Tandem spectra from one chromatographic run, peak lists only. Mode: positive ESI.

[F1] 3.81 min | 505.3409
-----
59.0613: 266
116.9664: 37
195.0327: 24
196.0391: 24
505.3414: 999
-----

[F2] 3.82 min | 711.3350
-----
58.9287: 19
59.0631: 139
711.3254: 761
711.3448: 999
-----

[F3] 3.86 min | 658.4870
-----
133.0624: 14
133.0874: 11
177.0924: 196
459.2517: 14
459.2692: 28
598.4227: 34
641.3919: 25
641.4384: 14
658.4864: 999
-----

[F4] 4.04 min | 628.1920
-----
207.0325: 41
223.0635: 214
241.0776: 24
266.9990: 127
281.0516: 181
285.0093: 42
297.0821: 73
299.0616: 33
341.0161: 151
355.0703: 823
359.0222: 29
371.1010: 999
429.0873: 162
445.1200: 268
593.1504: 67
611.1692: 57
611.3287: 29
628.1944: 623
-----

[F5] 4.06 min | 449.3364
-----
59.0627: 780
116.9692: 41
147.0231: 29
195.0350: 36
243.0089: 22
255.0028: 44
255.0107: 30
273.0084: 23
346.9203: 51
386.3344: 68
388.9630: 61
388.9794: 61
389.0187: 34
403.3872: 28
417.3304: 28
431.3492: 39
432.3013: 50
449.3371: 999
-----

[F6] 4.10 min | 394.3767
-----
57.0713: 74
59.0626: 999
133.0909: 38
149.0288: 120
150.0238: 261
151.0284: 191
167.0372: 63
169.0422: 64
195.1226: 228
232.9809: 100
292.3048: 84
293.0004: 168
333.9584: 90
377.3278: 218
394.3774: 450
-----

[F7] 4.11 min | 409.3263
-----
57.0739: 20
71.0861: 52
113.1331: 44
114.1368: 24
121.0278: 25
149.0229: 999
150.0264: 574
167.0338: 173
168.0374: 79
262.1544: 77
279.1574: 65
280.1620: 129
391.2802: 26
392.2856: 747
409.3271: 873
-----

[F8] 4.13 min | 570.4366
-----
133.0648: 41
177.0909: 527
371.2032: 107
371.2347: 13
489.4767: 30
517.4648: 21
535.4733: 18
553.4774: 37
570.4360: 999
-----

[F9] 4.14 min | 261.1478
-----
98.9758: 999
99.9805: 211
100.0733: 49
116.9840: 70
139.9990: 141
141.0056: 305
141.0434: 116
158.9963: 181
159.0341: 344
159.9731: 124
159.9982: 279
160.0374: 198
177.0029: 130
200.9355: 122
201.0004: 122
201.0401: 143
226.1791: 74
246.1156: 58
-----

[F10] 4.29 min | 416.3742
-----
111.0461: 31
119.0908: 28
129.0583: 18
195.0425: 36
199.0720: 55
239.2351: 47
255.2010: 143
299.1654: 158
343.1346: 24
356.2361: 73
371.3222: 108
381.3054: 34
381.3370: 76
399.2500: 366
399.3235: 146
399.3445: 133
399.3689: 39
416.3721: 999
-----

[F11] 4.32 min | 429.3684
-----
59.0633: 999
95.0841: 23
165.0871: 31
195.0348: 66
324.9934: 43
326.3407: 43
351.2447: 33
351.2616: 67
369.1248: 34
371.0608: 218
383.3273: 408
384.3260: 23
384.3382: 35
394.2590: 47
394.4179: 24
411.2993: 36
412.3468: 97
-----

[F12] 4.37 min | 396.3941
-----
55.0587: 20
57.0718: 24
59.0628: 999
71.0869: 31
101.0599: 81
113.1343: 44
119.0721: 26
149.0231: 519
249.0757: 75
261.1489: 66
379.2106: 255
379.3090: 40
396.3935: 364
-----

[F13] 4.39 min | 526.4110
-----
89.0589: 17
133.0647: 81
133.0876: 27
177.0905: 643
195.0366: 19
327.1836: 234
375.2545: 14
473.4317: 17
491.4544: 19
509.4074: 45
526.4144: 999
-----

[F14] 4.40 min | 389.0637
-----
116.9678: 281
134.9784: 44
195.0358: 999
371.0554: 217
389.0647: 92
-----

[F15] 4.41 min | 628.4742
-----
119.0868: 12
133.0664: 29
177.0906: 287
195.0311: 14
223.0598: 18
266.9994: 21
281.0495: 24
341.0205: 32
355.0671: 83
371.1002: 69
415.2307: 39
415.2508: 14
429.0810: 25
445.1173: 35
611.4306: 103
611.4744: 10
611.4952: 10
628.4745: 999
-----

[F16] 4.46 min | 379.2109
-----
95.0852: 54
109.1026: 87
149.0199: 540
195.0355: 155
214.9528: 845
217.0255: 163
232.9615: 84
233.1899: 169
251.2008: 672
257.0058: 177
258.9814: 133
260.9611: 134
280.0985: 93
280.2308: 231
308.2202: 275
326.2357: 999
344.2363: 51
362.2541: 526
-----

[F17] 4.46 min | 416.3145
-----
129.0544: 175
135.0819: 809
191.1418: 421
193.1198: 192
199.0746: 141
247.2030: 359
249.1804: 180
287.1631: 503
299.1658: 197
343.2209: 493
343.2382: 150
381.3242: 139
399.2493: 708
399.2655: 95
399.3016: 95
399.3270: 190
399.3500: 219
416.3162: 999
-----

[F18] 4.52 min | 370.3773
-----
59.0629: 999
107.0845: 25
123.1168: 25
193.1919: 25
212.2344: 58
227.1290: 48
287.8965: 31
310.3153: 21
312.3231: 86
324.3202: 41
325.3275: 336
335.2870: 39
353.2189: 29
353.2344: 23
353.2737: 49
353.3150: 40
353.3370: 106
370.3812: 990
-----

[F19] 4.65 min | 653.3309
-----
159.0145: 24
447.1734: 279
653.3337: 999
-----

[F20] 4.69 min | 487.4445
-----
59.0630: 585
59.0717: 79
60.0454: 48
133.1026: 71
145.0983: 124
148.8873: 125
173.1340: 108
195.0311: 172
232.9870: 157
270.2435: 135
349.2567: 423
360.3286: 117
405.2075: 166
427.0164: 85
427.2560: 999
445.0215: 542
469.3479: 357
470.3788: 179
-----

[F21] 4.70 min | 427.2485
-----
147.1216: 15
164.9868: 85
179.0004: 106
180.9844: 31
194.9912: 101
195.0085: 35
223.0523: 6
247.0679: 50
263.0419: 14
263.0574: 21
265.0807: 34
329.1464: 23
347.1539: 55
427.2498: 999
-----

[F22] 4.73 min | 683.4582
-----
59.0624: 26
133.0593: 9
195.0357: 38
195.1169: 15
224.0451: 16
272.2150: 26
383.2581: 26
494.3714: 23
494.4044: 17
511.1992: 24
532.2772: 91
567.2429: 44
622.2952: 35
622.3248: 44
623.3154: 127
623.3356: 17
666.3370: 47
683.4644: 999
-----

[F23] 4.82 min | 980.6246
-----
621.3096: 126
622.3127: 23
638.3359: 34
643.2908: 999
950.4349: 262
950.9484: 43
980.6233: 359
-----

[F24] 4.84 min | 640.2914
-----
223.0513: 29
224.0550: 22
272.2086: 22
279.1139: 26
280.1177: 30
335.1753: 23
336.1796: 37
337.1827: 29
454.1248: 51
455.1279: 57
509.1840: 28
510.1881: 162
511.1905: 263
566.2491: 80
567.2532: 245
622.3120: 117
623.3134: 999
-----

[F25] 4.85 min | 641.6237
-----
455.1271: 28
456.1289: 23
510.1867: 22
511.1905: 99
512.1924: 141
567.2513: 43
568.2538: 148
623.3135: 31
624.3181: 999
-----

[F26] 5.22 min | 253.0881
-----
59.0629: 371
88.9377: 21
114.9532: 21
116.9685: 533
134.9791: 47
195.0361: 999
253.0895: 123
-----

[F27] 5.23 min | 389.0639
-----
116.9683: 257
134.9782: 34
195.0360: 999
371.0557: 201
389.0639: 72
-----

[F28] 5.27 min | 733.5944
-----
184.0746: 302
675.5396: 999
733.5890: 171
-----

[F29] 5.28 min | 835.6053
-----
184.0760: 36
236.2369: 69
237.2404: 39
474.4561: 29
475.4721: 57
492.4712: 225
493.4817: 541
510.4941: 33
511.4883: 51
575.5034: 684
713.4910: 59
750.4825: 30
773.5083: 64
775.5228: 124
800.4961: 38
817.5870: 708
818.5387: 38
835.5950: 999
-----

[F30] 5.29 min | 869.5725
-----
184.0739: 144
675.5402: 999
869.5683: 203
-----

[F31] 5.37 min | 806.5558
-----
184.0734: 174
537.3372: 9
550.3472: 11
606.4071: 19
621.4445: 13
623.4965: 12
650.4224: 14
650.4495: 13
660.4674: 21
661.4653: 185
689.4666: 23
690.4621: 24
693.4681: 12
706.4642: 19
724.5436: 20
747.4913: 10
748.5474: 14
806.5583: 999
-----

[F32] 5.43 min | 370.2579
-----
55.0582: 16
86.0953: 25
118.9221: 35
136.9357: 19
162.9483: 86
180.9597: 7
184.0761: 14
222.0166: 63
262.2463: 39
262.2654: 13
325.3389: 62
353.3455: 30
361.2520: 169
370.2561: 999
-----

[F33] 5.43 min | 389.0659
-----
116.9684: 256
134.9787: 31
195.0366: 999
371.0560: 181
389.0682: 65
-----

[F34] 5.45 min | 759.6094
-----
184.0736: 379
701.5533: 999
759.6110: 83
-----

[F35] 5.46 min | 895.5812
-----
184.0736: 158
701.5552: 999
895.5801: 169
-----

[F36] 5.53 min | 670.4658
-----
119.0859: 184
385.2929: 24
413.3230: 22
653.4360: 999
670.4644: 443
-----

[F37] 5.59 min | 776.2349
-----
184.0730: 179
223.0627: 55
266.9980: 41
281.0497: 122
297.0809: 51
341.0176: 128
355.0683: 363
359.0260: 29
371.1000: 369
415.0364: 31
429.0879: 183
445.1189: 215
503.1028: 136
519.1337: 46
593.4482: 29
717.4351: 37
741.1925: 137
776.2290: 999
-----

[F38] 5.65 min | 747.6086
-----
184.0728: 318
689.5583: 999
747.6067: 549
-----

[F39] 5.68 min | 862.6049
-----
184.0732: 135
219.1773: 33
594.4243: 22
594.4520: 35
777.5133: 120
777.5461: 78
802.4881: 25
802.5150: 24
804.5483: 999
844.6066: 21
845.4620: 24
845.5099: 82
845.5499: 89
862.6103: 337
-----

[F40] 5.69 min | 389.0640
-----
116.9679: 249
134.9789: 37
195.0355: 999
371.0534: 183
389.0634: 64
-----

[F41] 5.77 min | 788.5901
-----
184.0736: 154
730.5349: 999
788.5906: 210
-----

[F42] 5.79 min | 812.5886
-----
184.0728: 161
754.5330: 999
812.5981: 445
-----

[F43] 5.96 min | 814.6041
-----
184.0730: 113
756.5496: 999
814.6006: 196
-----

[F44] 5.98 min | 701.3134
-----
183.5056: 42
184.0725: 999
-----

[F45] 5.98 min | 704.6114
-----
86.0977: 22
124.9999: 44
184.0728: 999
185.0760: 389
686.5646: 85
702.3141: 50
-----

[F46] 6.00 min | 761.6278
-----
184.0731: 247
703.5729: 999
761.6199: 165
-----

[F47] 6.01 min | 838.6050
-----
184.0735: 112
780.5522: 999
838.6046: 153
-----

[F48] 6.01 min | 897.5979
-----
184.0731: 172
703.5727: 999
897.6010: 202
-----

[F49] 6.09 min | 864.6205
-----
184.0733: 107
806.5664: 999
864.6177: 141
-----

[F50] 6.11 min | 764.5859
-----
184.0731: 300
337.2730: 37
623.4997: 516
706.5360: 999
-----

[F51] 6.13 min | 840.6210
-----
184.0730: 103
782.5667: 999
840.6166: 261
-----

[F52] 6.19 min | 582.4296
-----
195.0368: 30
282.2787: 617
283.2617: 18
344.1985: 248
519.4843: 107
529.4950: 50
547.5221: 34
564.4994: 17
565.4924: 34
582.4338: 999
-----

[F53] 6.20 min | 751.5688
-----
184.0710: 10
546.5243: 6
568.5051: 132
692.4918: 203
749.1291: 6
749.1967: 5
751.5644: 999
-----

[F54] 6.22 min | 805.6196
-----
184.0730: 275
600.5057: 11
621.4771: 9
622.4838: 44
645.4815: 9
746.4810: 44
769.4653: 6
782.5645: 28
787.6050: 8
802.9499: 6
805.6130: 999
-----

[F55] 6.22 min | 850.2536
-----
184.0711: 16
207.0307: 15
221.0844: 16
223.0644: 43
266.9981: 27
281.0504: 84
297.0819: 35
341.0168: 102
355.0686: 392
371.0998: 289
415.0353: 17
429.0857: 136
445.1177: 173
503.1004: 49
519.1328: 31
577.1144: 23
815.2069: 119
850.2477: 999
-----

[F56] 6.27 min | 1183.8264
-----
184.0754: 153
717.5881: 94
718.6029: 104
719.5875: 62
732.5543: 236
733.5496: 124
744.5528: 94
754.5353: 236
755.5349: 120
755.5781: 65
782.5643: 118
794.5616: 102
806.5669: 821
807.5728: 383
808.5674: 80
828.5463: 699
829.5472: 328
1183.8322: 999
-----

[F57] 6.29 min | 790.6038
-----
184.0722: 392
732.5480: 323
782.5639: 999
783.5692: 27
-----

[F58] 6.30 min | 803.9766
-----
184.0732: 584
185.0763: 51
782.5650: 950
783.5679: 999
784.5649: 234
-----

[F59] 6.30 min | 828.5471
-----
184.0728: 61
185.0704: 6
623.4984: 13
645.4828: 141
769.4713: 157
770.5447: 9
770.5735: 18
782.5341: 5
782.5569: 6
783.5693: 55
806.5272: 14
806.5645: 59
807.5710: 62
828.5441: 999
-----

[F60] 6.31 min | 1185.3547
-----
184.0726: 70
782.5634: 999
783.5663: 100
804.5446: 52
805.5455: 62
806.5615: 569
807.5626: 25
1185.3375: 41
-----

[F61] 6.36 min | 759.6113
-----
86.0981: 41
125.0000: 88
184.0729: 999
184.8495: 21
184.9619: 63
185.0755: 372
496.3386: 24
497.3400: 39
576.5009: 25
757.1346: 180
-----

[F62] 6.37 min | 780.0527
-----
184.0729: 539
185.0755: 69
758.5659: 722
759.5685: 999
760.5721: 428
-----

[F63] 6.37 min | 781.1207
-----
146.9803: 30
184.0731: 649
185.0753: 95
186.0793: 32
575.5007: 94
597.4828: 159
598.4836: 72
721.4761: 289
722.4591: 29
722.4883: 26
758.1478: 27
758.5672: 354
758.6164: 31
759.5688: 831
760.5703: 999
761.5742: 649
762.5749: 139
762.6006: 29
-----

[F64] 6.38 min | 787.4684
-----
184.0726: 999
185.0760: 289
186.0785: 377
187.0794: 164
502.3197: 50
758.5635: 758
770.5568: 37
782.5719: 582
782.6025: 176
-----

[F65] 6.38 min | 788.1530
-----
184.0719: 558
185.0739: 100
186.0800: 77
187.0861: 41
479.3372: 33
758.5699: 999
759.5623: 591
759.6027: 62
782.5730: 883
783.4959: 32
783.5623: 773
783.6233: 53
785.0768: 32
-----

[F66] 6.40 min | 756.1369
-----
124.9987: 31
184.0726: 999
185.0768: 48
734.5624: 57
-----

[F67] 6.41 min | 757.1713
-----
86.0961: 27
125.0045: 27
184.0730: 999
185.0798: 70
502.3110: 20
696.4614: 40
732.5499: 57
754.5351: 82
755.5395: 33
-----

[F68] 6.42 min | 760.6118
-----
86.0976: 25
125.0004: 52
184.0734: 999
185.0763: 568
186.0782: 285
758.1350: 103
-----

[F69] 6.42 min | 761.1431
-----
86.0972: 21
124.9999: 37
184.0734: 999
185.0763: 293
186.0776: 122
758.1389: 21
-----

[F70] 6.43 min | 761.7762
-----
125.0004: 22
184.0733: 999
185.0764: 460
186.0777: 344
187.0801: 41
759.1299: 62
-----

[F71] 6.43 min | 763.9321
-----
184.0730: 620
185.0773: 368
186.0757: 506
187.0794: 127
188.0823: 48
579.5149: 49
579.5413: 89
623.5008: 999
761.5577: 40
-----

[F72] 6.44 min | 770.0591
-----
184.0737: 398
185.0770: 38
502.3277: 46
579.5347: 99
580.5361: 999
581.5370: 51
597.4819: 155
598.4862: 87
721.4740: 179
722.4828: 116
752.5486: 59
758.5674: 986
759.5719: 686
760.5803: 59
761.5771: 42
762.5869: 20
770.0573: 148
-----

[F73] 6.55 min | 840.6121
-----
184.0725: 120
782.5660: 999
840.6193: 180
-----

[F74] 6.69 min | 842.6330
-----
184.0731: 107
784.5822: 999
842.6347: 152
-----

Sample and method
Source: Homo sapiens
Treatment: before aromatase inhibitor therapy
Time: baseline
Method: positive mode
Material: serum
Clinical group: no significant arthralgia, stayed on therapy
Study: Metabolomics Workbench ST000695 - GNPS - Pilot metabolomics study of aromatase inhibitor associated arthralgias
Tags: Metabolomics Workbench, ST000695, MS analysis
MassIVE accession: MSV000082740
